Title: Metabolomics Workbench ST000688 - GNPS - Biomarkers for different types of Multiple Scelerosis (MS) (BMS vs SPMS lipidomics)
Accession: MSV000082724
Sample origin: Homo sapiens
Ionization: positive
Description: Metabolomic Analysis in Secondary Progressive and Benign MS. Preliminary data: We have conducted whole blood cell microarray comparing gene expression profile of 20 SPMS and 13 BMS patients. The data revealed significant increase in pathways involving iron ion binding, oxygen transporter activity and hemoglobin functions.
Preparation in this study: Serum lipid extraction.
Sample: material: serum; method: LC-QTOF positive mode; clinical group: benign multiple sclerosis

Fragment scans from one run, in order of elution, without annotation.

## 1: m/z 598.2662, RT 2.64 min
[581.2435, 100],[525.1801, 51],[598.2703, 15],[469.1153, 7]

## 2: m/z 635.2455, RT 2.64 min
[581.2475, 100],[355.2151, 38],[184.0733, 11]

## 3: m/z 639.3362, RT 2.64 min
[583.2489, 100],[527.1857, 33],[582.2452, 26],[526.1826, 14],[395.0911, 6],[337.0231, 6],[394.0900, 6],[338.0268, 6],[471.1230, 5],[339.0283, 5],[470.1199, 4],[393.0858, 3]

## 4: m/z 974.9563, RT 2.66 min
[637.3061, 100],[659.2880, 72],[974.9622, 64],[638.3091, 18],[654.3328, 16],[660.2911, 14],[581.2422, 13],[655.3358, 3],[966.9508, 3]

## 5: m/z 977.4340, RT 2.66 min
[659.2877, 100],[977.4385, 81],[660.2916, 21]

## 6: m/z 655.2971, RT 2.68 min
[638.3087, 100],[582.2466, 44],[526.1849, 14],[581.2440, 14],[525.1811, 6],[637.3063, 6],[393.0871, 4],[337.0242, 3],[394.0906, 3]

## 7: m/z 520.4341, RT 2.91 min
[503.4091, 100],[520.4352, 36],[184.0721, 33],[279.2331, 22],[223.1680, 20],[485.3940, 17],[467.3864, 16],[239.1626, 15],[391.2863, 11],[309.2757, 9],[502.3314, 8],[104.1087, 7],[240.1656, 6],[251.2009, 6],[205.1578, 6],[88.1139, 5],[95.0885, 5],[303.2267, 4],[355.2630, 4],[237.1849, 4],[503.3264, 4],[245.2353, 3],[163.1451, 3]

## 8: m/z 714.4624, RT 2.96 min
[714.4694, 100],[184.0731, 20],[619.4835, 6],[339.2513, 3],[531.3563, 3],[655.3469, 3],[124.9994, 1],[655.3833, 1],[236.9634, 1],[669.3370, 1]

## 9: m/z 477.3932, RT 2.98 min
[477.3890, 100],[442.3175, 11],[417.2231, 8],[441.3637, 7],[459.3806, 6],[403.2128, 5],[250.1894, 4],[250.1727, 3],[211.1481, 3],[291.2318, 2],[460.2967, 1],[177.1640, 1]

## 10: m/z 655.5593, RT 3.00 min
[638.3072, 100],[655.5596, 38],[582.2426, 35],[581.2358, 10],[526.1805, 8],[637.3090, 5],[59.0632, 5]

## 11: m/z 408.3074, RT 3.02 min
[250.1773, 100],[221.1746, 64],[408.3083, 61],[266.1726, 34],[362.3033, 20],[406.2921, 19],[81.0189, 10],[206.1508, 8],[178.1190, 7],[220.1656, 7],[249.2073, 7],[248.1613, 7],[195.1219, 7],[391.3433, 6],[150.0900, 6],[164.1034, 5],[222.1835, 5],[192.1342, 4],[94.0279, 3]

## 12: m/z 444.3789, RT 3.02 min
[59.0619, 100],[444.3791, 86],[381.3708, 8],[395.3139, 5],[409.3632, 4],[408.3872, 4],[88.1119, 4]

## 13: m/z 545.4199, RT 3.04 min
[545.4166, 100],[527.4838, 5],[321.2410, 4],[273.1807, 3],[265.1797, 3],[295.2220, 3],[527.4052, 2],[267.1355, 2],[485.3582, 2],[435.1737, 1],[445.3311, 1],[247.1654, 1],[527.3305, 1],[419.3873, 1],[282.1547, 1],[88.1112, 1],[463.3116, 1],[303.2248, 1],[365.1407, 1],[184.0762, 1],[59.0619, 1]

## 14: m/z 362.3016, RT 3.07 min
[362.3023, 100],[327.2905, 68],[345.2979, 31],[253.2506, 21],[271.2666, 9],[235.2398, 6],[71.0866, 5],[302.1359, 4],[97.1033, 4],[151.1469, 4],[57.0719, 3],[95.0841, 2]

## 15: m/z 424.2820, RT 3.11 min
[323.2249, 100],[341.2351, 44],[424.2816, 34],[237.1467, 17],[383.2507, 10],[359.2429, 8],[266.1531, 5],[407.3492, 4],[252.1324, 4],[239.1508, 3],[422.2646, 3],[265.1415, 3],[401.2589, 3]

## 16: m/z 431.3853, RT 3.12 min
[431.3840, 100],[165.0894, 60],[244.1898, 8],[312.2953, 5],[137.0945, 4],[228.1958, 2],[311.2953, 2]

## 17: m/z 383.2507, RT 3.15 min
[323.2252, 100],[341.2352, 42],[383.2545, 36],[301.1395, 13],[359.2447, 6]

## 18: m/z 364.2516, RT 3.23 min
[329.2952, 100],[347.3066, 59],[323.2249, 44],[255.2577, 26],[341.2350, 21],[327.2883, 12],[328.2923, 11],[254.2547, 10],[57.0721, 10],[71.0871, 8],[253.2501, 7],[95.0871, 5],[85.0995, 5],[110.1039, 4],[96.0908, 3],[139.1388, 3]

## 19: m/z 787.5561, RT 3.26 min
[443.2668, 100],[787.5599, 87],[727.5436, 42],[635.4921, 19],[327.2172, 13],[401.2553, 12],[383.2452, 11],[184.0719, 11],[653.5001, 10],[705.4598, 9],[695.5184, 9],[309.2101, 8],[667.5118, 8],[475.2970, 5],[443.3458, 4],[503.2029, 4],[727.6105, 3]

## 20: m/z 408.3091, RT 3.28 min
[250.1769, 100],[221.1742, 83],[408.3087, 51],[362.3022, 31],[266.1719, 29],[81.0192, 15],[206.1505, 11],[178.1193, 10],[220.1665, 10],[164.1040, 8],[94.0266, 6],[192.1351, 6],[150.0879, 6],[248.1616, 6],[222.1811, 5],[294.1675, 5],[236.1611, 5],[249.1693, 5],[195.1218, 4],[136.0726, 4],[249.2061, 4],[278.2087, 3]

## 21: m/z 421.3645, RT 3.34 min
[421.3636, 100],[169.0255, 38],[256.9994, 16],[275.0095, 8],[112.9996, 8],[403.3510, 8],[403.3214, 7],[338.9698, 6],[300.9891, 6],[321.1475, 5],[361.3704, 4],[326.0427, 4],[198.9549, 3],[262.9825, 3],[59.0630, 3],[361.3167, 2],[361.0994, 2],[339.1987, 2],[318.9991, 2],[298.0101, 2],[313.0113, 2],[214.9558, 2],[256.9639, 2],[371.2930, 2],[314.0129, 2],[309.1923, 2],[344.0620, 2],[255.0015, 2],[139.1121, 2],[217.0350, 1],[180.9825, 1],[97.1062, 1],[171.1371, 1],[356.9812, 1],[318.9426, 1],[404.1573, 1]

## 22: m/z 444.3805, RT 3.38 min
[444.3780, 100],[59.0624, 94],[324.2281, 19],[311.2936, 7],[310.2148, 7],[409.3684, 7],[363.3615, 7],[342.2389, 6],[323.2257, 6],[384.2462, 5],[426.3966, 4],[199.1698, 4],[427.3739, 3],[427.3430, 3]

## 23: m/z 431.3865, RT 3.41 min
[312.2968, 100],[311.2968, 51],[413.3273, 16],[165.0914, 15],[371.2321, 15],[163.1487, 10],[309.2272, 7],[88.1116, 4]

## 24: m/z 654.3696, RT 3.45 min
[637.3386, 100],[637.3073, 64],[581.2765, 11],[581.2415, 8],[353.1866, 8],[525.2142, 3]

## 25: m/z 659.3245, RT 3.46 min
[659.3197, 100],[650.9691, 1],[599.4487, 1]

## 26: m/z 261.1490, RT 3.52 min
[98.9754, 100],[99.9790, 26],[139.9995, 22],[141.0037, 21],[158.9959, 20],[159.0335, 19],[160.0355, 16],[201.0217, 13],[116.9853, 11],[178.0445, 11],[177.0068, 7],[175.1490, 6],[54.9847, 5],[201.0622, 5],[201.0723, 5],[102.9703, 5],[159.0527, 5],[218.1893, 4]

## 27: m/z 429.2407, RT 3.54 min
[429.2408, 100],[165.0909, 20],[310.2829, 3],[380.3288, 3],[205.1197, 2],[362.3135, 2],[411.3554, 1],[326.9608, 1],[88.1110, 1],[412.3464, 1],[368.9873, 1],[341.0135, 1],[205.1483, 1],[281.1405, 1],[59.0617, 1],[89.1146, 1],[376.3329, 1],[348.3848, 1]

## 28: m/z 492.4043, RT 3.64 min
[102.1276, 100],[475.2960, 57],[363.1687, 45],[492.4002, 34],[419.2352, 30],[307.1069, 24],[251.0459, 12],[248.1635, 5],[101.1144, 5],[86.1013, 4],[433.2720, 4],[100.1122, 4]

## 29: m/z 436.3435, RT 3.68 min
[436.3425, 100],[149.0224, 92],[391.2835, 76],[419.3698, 37],[167.0323, 18],[279.1570, 15],[261.1481, 7],[113.1319, 4],[71.0883, 4],[376.2585, 4]

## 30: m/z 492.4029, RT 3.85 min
[102.1278, 100],[475.2960, 52],[363.1712, 43],[492.4034, 43],[419.2347, 31],[307.1087, 18],[251.0461, 13],[100.1128, 4]

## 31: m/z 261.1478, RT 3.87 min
[98.9758, 100],[140.0009, 31],[160.0366, 28],[141.0059, 24],[159.0312, 24],[99.9775, 20],[201.0591, 19],[158.9975, 13],[160.0023, 7],[54.9873, 6],[200.9367, 5],[201.0307, 5],[200.0274, 5],[178.0479, 5],[116.9174, 4],[177.0427, 3],[159.9938, 3]

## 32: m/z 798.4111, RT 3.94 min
[798.4093, 100],[391.2842, 13],[149.0216, 3],[184.0713, 2],[780.5496, 2],[279.1586, 1],[738.4030, 1],[167.0344, 1],[413.2870, 1],[780.5834, 1],[795.8640, 1],[261.1456, 1],[742.3795, 1],[738.0483, 1]

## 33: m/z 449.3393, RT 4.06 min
[59.0621, 100],[449.3370, 63],[431.3840, 4],[361.3071, 3]

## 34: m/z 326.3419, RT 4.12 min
[326.3415, 100],[256.2621, 10],[174.9914, 4],[98.9840, 3],[309.2280, 2],[250.9985, 2],[215.0204, 2],[284.3001, 1],[233.0350, 1],[57.0710, 1],[251.0455, 1],[152.0593, 1],[153.0694, 1],[88.0788, 1],[309.1910, 1],[299.0000, 1],[183.1067, 1],[69.0710, 1],[172.1676, 1],[303.1741, 1],[281.1630, 1]

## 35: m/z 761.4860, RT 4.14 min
[761.4855, 100],[219.1735, 98],[744.4565, 9],[179.1057, 5],[688.3956, 3]

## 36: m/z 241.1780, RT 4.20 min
[180.9776, 100],[98.9750, 90],[140.0005, 48],[223.9765, 28],[196.9632, 22],[116.9852, 16],[198.9863, 11],[128.0885, 9],[177.0449, 8],[159.0306, 7],[54.9877, 6],[184.1086, 5],[127.0842, 4]

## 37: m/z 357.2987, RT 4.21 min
[341.0945, 100],[256.9647, 60],[340.3282, 34],[143.0710, 22],[111.0436, 21],[339.2746, 19],[325.2731, 13],[115.0773, 13],[274.9776, 13],[198.9638, 11],[129.0516, 10],[301.1702, 8],[297.9866, 8],[215.0271, 7],[197.0761, 6],[176.9609, 6],[83.0521, 6],[152.0617, 6],[98.9774, 5],[88.1114, 5],[203.1442, 4],[59.0605, 3]

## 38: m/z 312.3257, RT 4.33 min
[312.3257, 100],[149.0226, 18],[91.0549, 13],[205.0851, 5],[210.9281, 3],[295.1880, 2],[74.0976, 1],[295.2116, 1],[57.0722, 1],[239.0714, 1],[88.1105, 1]

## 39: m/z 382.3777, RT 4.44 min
[59.0622, 100],[382.3795, 61],[301.1417, 32],[324.3263, 9],[357.0069, 8],[173.1388, 5],[322.9934, 4],[260.9536, 4],[143.0854, 4],[365.3352, 4],[102.1279, 4]

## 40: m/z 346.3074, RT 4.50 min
[346.3068, 100],[329.0045, 13],[98.9841, 12],[329.0851, 6],[252.9952, 4],[174.9910, 4],[286.1692, 3],[176.9882, 2],[250.9989, 2],[329.2068, 2],[88.1112, 2],[220.9672, 2],[304.9192, 1],[311.2206, 1],[302.9722, 1],[329.1871, 1],[330.0020, 1],[244.9118, 1],[311.1913, 1],[285.1733, 1],[128.9525, 1],[329.1530, 1],[329.2581, 1],[211.1600, 1],[265.2130, 1],[100.1108, 1],[159.1139, 1],[155.0306, 1],[330.0207, 1],[328.2371, 1],[199.1676, 1],[304.1798, 1],[286.1942, 1],[279.2249, 1],[254.0008, 1],[111.0458, 1]
